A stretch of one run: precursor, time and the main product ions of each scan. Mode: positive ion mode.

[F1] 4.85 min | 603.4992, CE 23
297.1603 100
274.8462 91
282.1549 81
311.0159 76
258.1875 75
375.1020 74

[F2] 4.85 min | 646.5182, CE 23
184.0733 100
202.0657 10
120.8622 9
73.0647 8
200.9831 7
120.1521 7
93.9538 7
167.8694 7

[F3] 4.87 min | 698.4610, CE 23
184.0733 100
664.4535 44
537.3431 10
295.1034 8
550.3487 7
649.4327 7
369.1222 7
239.0944 6
221.0835 6
515.3750 5
341.1241 4
222.0893 4
238.0428 4
645.8883 3
616.0123 3
202.0870 3
241.9727 3

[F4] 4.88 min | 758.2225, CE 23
299.0618 100
429.0877 66
503.1074 57
415.0362 50
355.0697 36
281.0511 34
359.0287 33
239.0950 18
221.0853 14
149.0450 12
225.0433 11
758.2225 11
167.0555 9
184.0735 8
341.0181 7
295.1042 7
344.9760 5
107.9672 5
555.5807 4
484.7141 4
612.5835 4
529.8230 3
144.0970 3
96.9539 3
429.2799 3
255.0919 3
224.8672 3
197.1750 3

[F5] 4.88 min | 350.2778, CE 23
350.2777 100
242.9486 2
90.9768 2
282.9051 1
188.0979 1
128.0568 1
67.0226 1
70.0813 1
322.3830 1

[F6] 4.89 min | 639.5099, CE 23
184.0732 100
290.1376 12
320.2897 11
268.7637 11
287.0352 10
339.4023 9
260.8911 9
222.9424 9

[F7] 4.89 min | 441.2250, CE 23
441.2245 100
87.0440 2
371.3938 2
231.0762 2
243.1294 2

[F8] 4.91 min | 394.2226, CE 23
148.9847 100
103.9348 94
257.2240 94
377.2976 94
203.0710 93
248.9613 93
107.9161 81

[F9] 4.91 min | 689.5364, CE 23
586.2074 100
184.0735 68
408.8589 26
151.8974 25
524.8061 23
272.7108 23
633.7817 23
414.0173 23
195.0663 21
163.1417 20

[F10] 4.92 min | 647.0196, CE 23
184.0732 100
340.3515 9
152.8246 9

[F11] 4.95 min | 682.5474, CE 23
184.0733 100
623.3208 15
205.0918 14
185.0773 14
472.3161 14
349.0889 12

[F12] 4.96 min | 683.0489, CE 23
184.0734 100
429.0881 24
73.0648 19
500.4022 15
355.0704 12
111.0843 11
435.8526 11
371.3484 11
371.3015 10

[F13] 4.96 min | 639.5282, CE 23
184.0733 100
202.0887 17
202.0657 14
380.9716 11
538.9308 10
408.1328 10
342.1993 10
332.6582 9
314.8746 9

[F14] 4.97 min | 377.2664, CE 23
377.2661 100
89.0595 1

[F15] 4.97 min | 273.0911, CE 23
273.0909 100
257.7705 2
258.9783 2
78.9606 2
94.8753 2

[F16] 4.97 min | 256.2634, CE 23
256.2632 100

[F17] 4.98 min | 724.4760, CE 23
184.0732 100
690.4700 49
563.3589 15
675.4450 9
87.0555 8
647.4488 6
409.1881 6
410.1906 5
355.1400 3
96.0029 3
87.9333 3
251.8083 3

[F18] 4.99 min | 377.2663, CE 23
89.0983 100
267.3250 96
242.2799 90
100.0482 88
168.9489 87
99.0356 84
88.0448 78

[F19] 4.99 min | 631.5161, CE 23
275.4298 100
443.6815 96
612.8025 96
614.4797 91
182.6485 89

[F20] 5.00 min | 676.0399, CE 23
184.0732 100

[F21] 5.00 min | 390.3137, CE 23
80.9963 100
107.0210 98
293.9909 95
138.1239 93
131.9962 92
280.0246 89
51.9537 88

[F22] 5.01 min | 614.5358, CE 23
415.2536 100
89.0597 81
357.0681 78
133.0855 73
359.0654 59
353.1740 55
73.0649 54
177.1117 46
594.4324 42
184.0733 41
569.0557 35
183.9416 35
589.5251 35
171.9224 33
115.0644 32

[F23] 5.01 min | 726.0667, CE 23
184.0733 100
691.4752 29
185.0771 11
221.9638 8
153.1942 7
87.0555 7
563.6241 7
91.0790 7
159.0795 6

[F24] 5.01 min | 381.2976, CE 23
381.2976 100
91.0650 1
188.2395 1
370.6808 1
176.8278 1
216.2339 1

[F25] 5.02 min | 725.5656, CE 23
184.0734 100
691.4740 83
676.4489 17
564.3599 16
648.4584 14
476.1011 13
218.9035 13
677.0132 12
203.8811 11
169.9503 11
208.8135 11

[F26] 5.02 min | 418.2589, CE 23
79.0129 100
107.0245 96
61.9068 89

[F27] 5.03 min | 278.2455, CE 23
278.2453 100
170.1338 1
227.1891 1
161.1643 1
215.1587 1

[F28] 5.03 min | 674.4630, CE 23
184.0731 100
433.1853 8
133.0858 5
558.7074 5
323.1837 5
233.1427 4
630.0233 4
116.9674 4

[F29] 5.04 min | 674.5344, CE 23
184.0732 100
433.1866 8
527.3014 6
489.2491 6
133.0862 5
323.1840 4
317.7078 4
134.8449 4
512.6984 4
386.1352 4

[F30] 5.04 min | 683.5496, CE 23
429.0884 100
355.0696 39
359.0280 15
184.0736 10
221.0843 10
239.0948 9
299.0628 5
295.1031 5
225.0436 4
341.0184 4
489.0554 3
445.1201 2
202.8709 2
502.7679 2

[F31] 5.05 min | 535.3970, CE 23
184.0733 100
104.1069 94
518.3602 31
299.0616 28
415.0377 17
239.0945 8
503.1063 8
477.2905 7
178.0690 7
494.0703 6
152.0023 6
298.1158 6
415.1521 6
474.9381 6
143.0950 6
80.0936 6
221.0284 6
269.3217 6
145.0289 5

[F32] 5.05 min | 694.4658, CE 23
184.0733 100
662.4393 27
694.4678 24
351.2554 6

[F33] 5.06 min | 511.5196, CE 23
133.0860 100
104.1068 86
327.2018 74
414.2649 55
114.1007 55
117.9303 55
114.9356 54
410.3180 52
272.1656 52
145.8233 52
224.9873 52
247.9686 52

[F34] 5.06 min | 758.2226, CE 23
299.0617 100
429.0883 65
503.1069 52
355.0697 45
281.0508 37
415.0366 35
359.0282 35
239.0949 21
283.2627 20
221.0847 16
102.1279 15
341.0185 12
149.0451 11
295.1033 10
225.0436 9
184.0737 5
194.1009 4
731.8284 4
353.1725 4
110.0630 4
140.1419 4
208.2380 4
84.0498 4

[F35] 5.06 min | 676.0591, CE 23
184.0732 100

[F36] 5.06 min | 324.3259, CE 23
324.3259 100
132.0443 4

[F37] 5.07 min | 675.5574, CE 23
184.0732 100
185.0770 3
73.0650 2
297.1603 2
107.9589 2
222.2702 1
72.9884 1
222.8294 1
77.0604 1
197.2420 1
94.1258 1

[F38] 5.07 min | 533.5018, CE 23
392.3242 100
260.1519 20
391.3219 19
474.2684 11
465.1104 8
278.2464 8
393.3287 7
485.4704 6
385.8563 6
215.8112 6
78.0392 6
75.9357 6
173.9517 6
104.1070 5
189.8140 5

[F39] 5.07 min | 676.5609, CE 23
184.0731 100

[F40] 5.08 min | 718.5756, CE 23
184.0737 100
424.2443 25
240.8648 23
506.4661 23
329.8053 20
282.7362 20
227.1704 19

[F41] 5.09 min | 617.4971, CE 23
510.2055 100
313.3481 95
556.4965 91
199.7840 75

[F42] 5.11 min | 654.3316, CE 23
184.0730 100
73.0648 18
429.9152 16
148.9937 15
75.0430 12
149.0007 11

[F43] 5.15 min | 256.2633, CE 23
256.2633 100

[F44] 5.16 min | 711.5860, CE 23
184.0733 100
662.6534 47
669.9828 46
284.9295 43
307.0597 43
297.1602 41
277.0966 41

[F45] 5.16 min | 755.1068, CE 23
184.0733 100
297.1607 70

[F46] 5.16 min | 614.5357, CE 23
184.0731 100
89.0598 90
415.2843 72
226.1258 64
505.6100 64
143.1236 62
88.0666 62
399.2449 61
404.4018 58
317.7189 57
333.3078 56

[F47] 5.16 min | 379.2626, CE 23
379.2625 100
73.0647 1
122.8351 1
88.9817 1
77.0491 1
87.9566 1
87.8715 1

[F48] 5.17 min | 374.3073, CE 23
326.3418 100

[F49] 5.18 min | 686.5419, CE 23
686.5425 100
431.0869 85
669.5139 66
413.3070 54
651.5405 45
429.0891 42
430.0880 37
357.0672 19
355.0707 17
177.1123 16
432.0880 16
184.0735 15
299.2952 14
551.5029 14
459.2802 12
356.0715 11
313.2738 9
343.3215 9
221.0845 8
361.0264 8
239.0950 8
627.3656 7
221.1389 6
341.0176 5
360.0307 5
225.0435 5
625.4893 5
299.0619 4

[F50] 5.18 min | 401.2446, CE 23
401.2447 100
145.0479 1

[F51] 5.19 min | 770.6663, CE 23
102.1277 100
85.1013 5
184.0735 2
401.2466 2
87.0443 2
553.9445 2
144.0397 1
184.1399 1

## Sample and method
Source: Homo sapiens
MS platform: Thermo Orbitrap Exploris 240
Preparation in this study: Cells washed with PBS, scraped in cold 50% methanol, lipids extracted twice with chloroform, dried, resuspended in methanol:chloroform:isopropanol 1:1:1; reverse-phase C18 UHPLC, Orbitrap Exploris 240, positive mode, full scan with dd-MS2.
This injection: treatment: HCMV infection (TB40/E-GFP); material: cultured fibroblast cells; time: 48 hours post infection; strain: HFF-hTERT fibroblasts
Project: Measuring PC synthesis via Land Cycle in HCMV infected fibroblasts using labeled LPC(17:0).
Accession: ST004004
